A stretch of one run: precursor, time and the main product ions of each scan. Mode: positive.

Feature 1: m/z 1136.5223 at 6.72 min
strong (>30%): 397.2076 496.2789 709.3901 825.4397 923.4083 924.4241 1136.5194
medium (5-30%): 284.1268 344.1788 610.3172 640.2905 826.4406 925.4156 1038.5529

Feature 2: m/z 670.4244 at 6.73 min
strong (>30%): 133.0858 177.1125
medium (5-30%): 102.0670 129.0900 147.1033 173.1140 178.1156 180.1042 187.1158 191.1275 221.1365 229.1520 235.1541 283.1742

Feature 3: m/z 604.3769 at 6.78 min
strong (>30%): 133.0853 177.1127
medium (5-30%): 129.0918 147.1003 175.0961 180.1082 191.1273 195.1141 197.1278 199.0943 202.1181 221.1429 239.1441 243.1217

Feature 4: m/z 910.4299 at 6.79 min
strong (>30%): 910.4306
medium (5-30%): 797.3450
weak (<5%): 133.0846 197.1278 209.0954 229.1570 230.1099 244.1300 245.1194 344.1792 622.0319 649.3307 798.3449 799.3530

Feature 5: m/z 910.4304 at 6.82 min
strong (>30%): 910.4298
medium (5-30%): 797.3447 798.3502
weak (<5%): 116.0687 215.1382 229.1539 244.1292 383.2332 384.2332 405.2124 536.2457 622.0263 649.3342 650.3353

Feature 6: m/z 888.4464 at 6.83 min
strong (>30%): 229.1548 359.1598 383.2282
medium (5-30%): 155.0810 230.1568 286.1765 337.2258 344.1806 360.1617 384.2357 506.2275
weak (<5%): 245.1194 252.1339 270.1461

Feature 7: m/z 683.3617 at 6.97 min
strong (>30%): 230.1134
medium (5-30%): 133.0858 177.1104 213.0870 231.1169 327.1909 355.1855
weak (<5%): 133.0586 147.0981 229.1504 244.1325 329.1811 356.1880 655.3840

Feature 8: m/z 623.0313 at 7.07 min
strong (>30%): 477.9879 540.0055 558.0164 623.0311
medium (5-30%): 133.0862 289.9430 331.9523 351.9595 393.9705 413.9772 415.9720 455.9862 475.9917 541.0090

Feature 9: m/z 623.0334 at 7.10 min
strong (>30%): 477.9897 540.0056 558.0170 623.0318
medium (5-30%): 289.9428 331.9547 351.9598 353.9572 393.9715 413.9768 415.9705 455.9870 475.9919 541.0047

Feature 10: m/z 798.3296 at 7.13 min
strong (>30%): 459.1844 798.3263
medium (5-30%): 372.1522 441.1730 460.1824 574.2126 711.2880
weak (<5%): 133.0877 362.1393 397.1854 461.1912 556.2028 568.2402 575.2142

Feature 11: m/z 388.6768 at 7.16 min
strong (>30%): 136.0746 197.1279 203.1018
medium (5-30%): 116.0673 141.0673 159.0760 204.1042 225.1249 294.1543 340.1519
weak (<5%): 129.0657 130.0686 185.0900 261.1201

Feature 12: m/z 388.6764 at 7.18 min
strong (>30%): 136.0757 197.1279 203.1021
medium (5-30%): 107.0872 116.0357 119.0485 159.0754 185.0887 198.1308 225.1244 340.1497
weak (<5%): 188.1395 204.0959 245.0920

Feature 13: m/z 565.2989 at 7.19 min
strong (>30%): 193.0970 221.0908 226.1184 230.1134
medium (5-30%): 133.0856 177.1126 191.1281 213.0872 231.1130 339.2012 446.2010 468.2437 469.2487 559.2890

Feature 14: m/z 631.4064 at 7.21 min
strong (>30%): 133.0852 177.1115
medium (5-30%): 129.0914 147.1008 151.0858 158.0915 173.1189 180.1029 191.1275 195.1225 199.0927 229.1563 235.1510 629.2732

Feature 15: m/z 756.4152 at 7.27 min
strong (>30%): 133.0857 176.0373 177.1132 247.0733 490.1596
medium (5-30%): 147.1046 173.1126 191.1257 205.1382 209.1259 235.1531 244.1260 344.1948 588.3007

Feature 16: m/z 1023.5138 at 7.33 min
strong (>30%): 1023.5147
medium (5-30%): 229.1548 245.1057 344.1956 359.1939 383.2287 827.4241 910.4424
weak (<5%): 213.1035 326.2118 373.1862 472.2402 584.3265 585.3230

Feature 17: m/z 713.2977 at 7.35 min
strong (>30%): 133.0842 211.1482 271.1706 593.2492 653.2703 713.2998
medium (5-30%): 117.0916 177.1120 199.0967 215.1382 229.1514 413.1967 533.2318 654.2700

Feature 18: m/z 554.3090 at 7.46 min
strong (>30%): 245.1138 360.1918
medium (5-30%): 133.0872 154.1209 182.1165 195.1118 209.0945 229.1524 246.1136 253.1869 263.1383 295.1621 342.1765 455.2646

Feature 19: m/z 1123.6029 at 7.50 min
strong (>30%): 295.1648 344.1809 392.2189 472.2387 511.2904 539.2866 583.3212 652.3704 653.3745
medium (5-30%): 227.0998 454.2254 540.2889 584.3254 780.4201

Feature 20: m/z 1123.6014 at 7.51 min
strong (>30%): 295.1642 344.1806 392.2187 472.2347 511.2856 539.2861 540.2881 583.3256 584.3231 652.3721 653.3701 780.4249
medium (5-30%): 455.2696 781.4352

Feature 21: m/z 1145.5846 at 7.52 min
strong (>30%): 1145.5857
medium (5-30%): 245.1158 453.1921
weak (<5%): 344.1468 344.1924 383.2343 470.1675 520.1714 530.1819 710.3714 744.3906 949.4810 1140.9319 1142.4387

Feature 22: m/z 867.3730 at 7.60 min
strong (>30%): 453.1668
medium (5-30%): 437.1954 454.1707 455.1685
weak (<5%): 438.1966 456.1718

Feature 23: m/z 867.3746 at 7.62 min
strong (>30%): 453.1660
medium (5-30%): 437.1924 454.1697 455.1654
weak (<5%): 211.1437 438.1954 456.1636

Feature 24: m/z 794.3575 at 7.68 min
strong (>30%): 734.3450 794.3604
medium (5-30%): 133.0850 177.1130 229.1481 244.1339 292.2022 293.2103 366.1477 437.1936 438.2026 555.2741 674.3063 735.3389

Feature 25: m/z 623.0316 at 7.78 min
strong (>30%): 477.9897 540.0071 558.0165 623.0325
medium (5-30%): 331.9521 351.9614 373.9661 393.9702 413.9763 415.9723 455.9876 457.9836 475.9925 541.0076

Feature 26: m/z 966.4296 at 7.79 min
strong (>30%): 966.4294
medium (5-30%): 344.2398 404.2640 846.3929 847.3939 906.4062 907.4161
weak (<5%): 219.1128 244.1236 284.1977 345.2380 464.2858 475.1742 908.4124

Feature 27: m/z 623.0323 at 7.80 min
strong (>30%): 477.9888 540.0060 558.0159 623.0312
medium (5-30%): 289.9441 331.9531 351.9611 393.9699 413.9769 415.9723 455.9887 457.9846 475.9933 541.0096

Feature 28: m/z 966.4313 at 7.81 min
strong (>30%): 966.4271
medium (5-30%): 344.2335 404.2516 846.3829 906.4108 907.4008
weak (<5%): 229.1554 237.1558 244.1289 314.1710 326.1261 524.2839 908.3879 964.4523

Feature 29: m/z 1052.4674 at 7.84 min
strong (>30%): 1052.4653
medium (5-30%): 245.1182 344.1812 430.2764 491.2977 932.4226 933.4240 992.4528 993.4525 1047.5355
weak (<5%): 183.1534 428.2062 872.4282 1049.5178

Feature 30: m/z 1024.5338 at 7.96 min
strong (>30%): 245.1140 295.1645 392.2174 511.2900 539.2844 540.2894 583.3242 652.3685
medium (5-30%): 314.1874 355.1627 373.1718 584.3237 653.3715 780.4331

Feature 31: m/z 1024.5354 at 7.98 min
strong (>30%): 245.1109 295.1660 392.2184 539.2853 540.2855 583.3233 652.3712
medium (5-30%): 355.1646 373.1721 393.2226 511.2895 584.3267 653.3739 780.4233

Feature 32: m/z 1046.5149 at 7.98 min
strong (>30%): 1046.5162
weak (<5%): 183.1131 229.1547 245.1126 325.8889 326.2069 327.2195 337.1075 398.2073 545.3445 564.2563 586.2449 652.2115 655.0819

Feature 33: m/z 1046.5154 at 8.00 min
strong (>30%): 1046.5149
medium (5-30%): 245.1129
weak (<5%): 121.0305 133.0973 215.1389 228.1442 311.1107 337.1034 342.1755 540.2965 827.4315 849.4086 918.4690 1044.4612

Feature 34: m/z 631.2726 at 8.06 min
strong (>30%): 229.0990 249.1656 571.2467
medium (5-30%): 147.0774 184.0737 230.1029 241.0817 244.1245 257.0910 258.1072 283.1471 511.2260 572.2540 631.2723

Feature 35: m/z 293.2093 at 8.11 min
strong (>30%): 249.1825
medium (5-30%): 95.0459 138.0014 151.1116 158.0615 213.0446 221.1688 233.1578 234.1530 247.1050 247.2118 250.1903 291.1914 293.2057

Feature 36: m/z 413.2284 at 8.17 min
strong (>30%): 413.2282
medium (5-30%): 119.0869 133.0639 165.0881 185.0725 196.0824 219.0938 256.1818 266.1260 375.1152
weak (<5%): 151.0711 153.1413 158.1005 177.0882

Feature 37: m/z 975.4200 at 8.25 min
strong (>30%): 915.3943 975.4188
medium (5-30%): 229.1494 244.1292 353.2243 383.2354 413.2327 474.2755 487.2327 509.1370 795.3547 855.3745 916.3984 955.4446

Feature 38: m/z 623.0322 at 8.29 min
strong (>30%): 477.9901 540.0057 558.0155 623.0314
medium (5-30%): 289.9422 331.9554 351.9609 393.9711 413.9765 415.9728 455.9871 457.9850 475.9926 541.0099

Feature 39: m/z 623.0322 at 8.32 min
strong (>30%): 477.9894 540.0081 558.0172 623.0338
medium (5-30%): 289.9426 331.9540 351.9593 393.9705 413.9780 415.9724 455.9877 475.9953 478.9883 541.0071

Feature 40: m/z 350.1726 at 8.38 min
strong (>30%): 124.1112 136.0530
medium (5-30%): 118.0444 131.0688 137.0556 138.0524 162.0664 175.1093 186.0623 193.1347 217.0606 218.0871 234.0288 256.1524

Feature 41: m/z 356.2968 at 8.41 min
strong (>30%): 182.1165 200.1269
medium (5-30%): 97.0476 109.1026 119.0528 136.1114 137.0975 154.1215 164.1077 165.0922 183.0996 183.1218 294.2452 312.2526

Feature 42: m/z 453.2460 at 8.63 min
strong (>30%): 157.0877 199.0976
medium (5-30%): 95.0884 113.0560 158.0869 195.1155 200.1016 201.1663 281.1041 339.2642 363.2511 407.2369 414.3051 453.2442

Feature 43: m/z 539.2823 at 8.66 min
strong (>30%): 165.0898 183.0997 225.1120 285.1332 539.2747
medium (5-30%): 121.0637 121.0980 166.0943 184.1093 201.1118 226.1175 243.1294 282.2800 479.2597

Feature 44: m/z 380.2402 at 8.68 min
strong (>30%): 268.1162 380.2395
medium (5-30%): 132.9901 189.0087 220.0785 233.1280 235.1389 240.1219 251.1064 261.0685 263.1412 263.1823 291.1678 336.2242

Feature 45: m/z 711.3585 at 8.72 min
strong (>30%): 217.1215 711.3542
medium (5-30%): 155.0667 189.0905 218.1225 235.1321 277.1428 295.1500 296.1594 337.1648 355.1746 479.1928 539.2061 651.3366

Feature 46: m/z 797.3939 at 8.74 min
strong (>30%): 243.1385 303.1550 797.3929
medium (5-30%): 131.0867 215.1425 225.1241 244.1396 261.1504 285.1490 304.1622 381.1897 543.2404 625.2443 737.3771

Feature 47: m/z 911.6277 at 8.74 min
strong (>30%): 911.6258
weak (<5%): 102.0557 155.0850 211.1456 244.1297 377.2523 395.1339 395.2227 489.2697 542.2625 573.2094 849.4343 909.4470 909.6219

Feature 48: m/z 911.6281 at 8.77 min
strong (>30%): 911.6252
medium (5-30%): 229.1534
weak (<5%): 136.9987 183.0980 214.9923 263.1416 313.0303 427.1489 436.1535 506.2842 570.2023 667.8046 909.4134 909.6474

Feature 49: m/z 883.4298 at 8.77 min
strong (>30%): 269.1530 329.1733 389.1952 883.4272
medium (5-30%): 131.0866 157.0998 270.1560 287.1636 342.1845 345.1894 467.2303 651.2532 711.2842 823.4128

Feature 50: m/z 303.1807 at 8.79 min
strong (>30%): 155.0191 171.0128
medium (5-30%): 121.0181 122.0127 139.0232 142.1214 153.0037 156.0180 172.0165 203.0858 221.0987 237.1012 238.1011 303.1778

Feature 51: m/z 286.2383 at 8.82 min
strong (>30%): 171.0132
medium (5-30%): 95.0841 121.0126 121.1015 132.1029 137.0107 139.0265 153.0048 155.0184 156.0169 172.0149 194.0300 223.1539 239.1033

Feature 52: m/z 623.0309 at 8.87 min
strong (>30%): 477.9891 540.0062 558.0165 623.0319
medium (5-30%): 289.9435 331.9545 351.9591 353.9553 393.9693 413.9768 415.9707 455.9867 475.9942 541.0085

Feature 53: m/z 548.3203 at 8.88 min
strong (>30%): 234.1490 252.1605 488.2939 548.3200
medium (5-30%): 147.0796 188.1447 189.1244 207.1369 216.1339 312.1815 316.1524 376.1735 436.1991 489.2994

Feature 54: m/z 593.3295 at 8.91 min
strong (>30%): 593.3291
medium (5-30%): 247.2021
weak (<5%): 147.0754 149.0940 171.1191 211.1124 231.1372 281.1401 291.2365 292.2387 310.3086 396.3738 534.3244 537.2593

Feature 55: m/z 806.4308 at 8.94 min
strong (>30%): 806.4326
medium (5-30%): 266.1886 294.1843 312.1951 313.2067 330.2059 372.2181 390.2254 462.2813 634.2784 686.3765 687.3911 746.4069 747.4127

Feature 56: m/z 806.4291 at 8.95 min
strong (>30%): 746.4053 806.4305
medium (5-30%): 266.1916 294.1845 312.1955 313.1971 330.2063 372.2183 432.2380 626.3741 634.2890 686.3816 747.4132 748.4160

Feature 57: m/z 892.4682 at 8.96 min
strong (>30%): 892.4695
medium (5-30%): 143.0861 292.2064 310.2296 338.2107 339.2127 340.2164 398.2304 416.2480 455.3020 712.4008 777.4082 832.4447 833.4510

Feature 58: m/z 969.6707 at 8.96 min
strong (>30%): 969.6714
weak (<5%): 173.1346 175.1295 189.0872 194.0824 203.0875 233.1685 245.1179 269.0192 344.1715 530.3165 553.2916 788.4404 967.6456

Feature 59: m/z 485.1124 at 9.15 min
strong (>30%): 225.0426 227.0413 299.0796 301.0517 415.1483 485.1055
medium (5-30%): 95.0837 120.0812 148.0718 163.1585 184.0474 238.1177 250.0931 283.2628

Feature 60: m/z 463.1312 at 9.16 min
strong (>30%): 223.0617 225.0424 299.0605 300.0599
medium (5-30%): 167.0554 197.0821 207.0340 224.0628 226.0445 227.0368 281.0508 283.0323 301.0589 373.0774

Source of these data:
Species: Cutibacterium acnes
MS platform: maXis
Medium: BHI with XAD16
Extract: methanol-water (4:1)
Setting: anaerobic
Treatment: monoculture
Method: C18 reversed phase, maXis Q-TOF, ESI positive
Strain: KPA171202
Material: culture XAD16 extract
Data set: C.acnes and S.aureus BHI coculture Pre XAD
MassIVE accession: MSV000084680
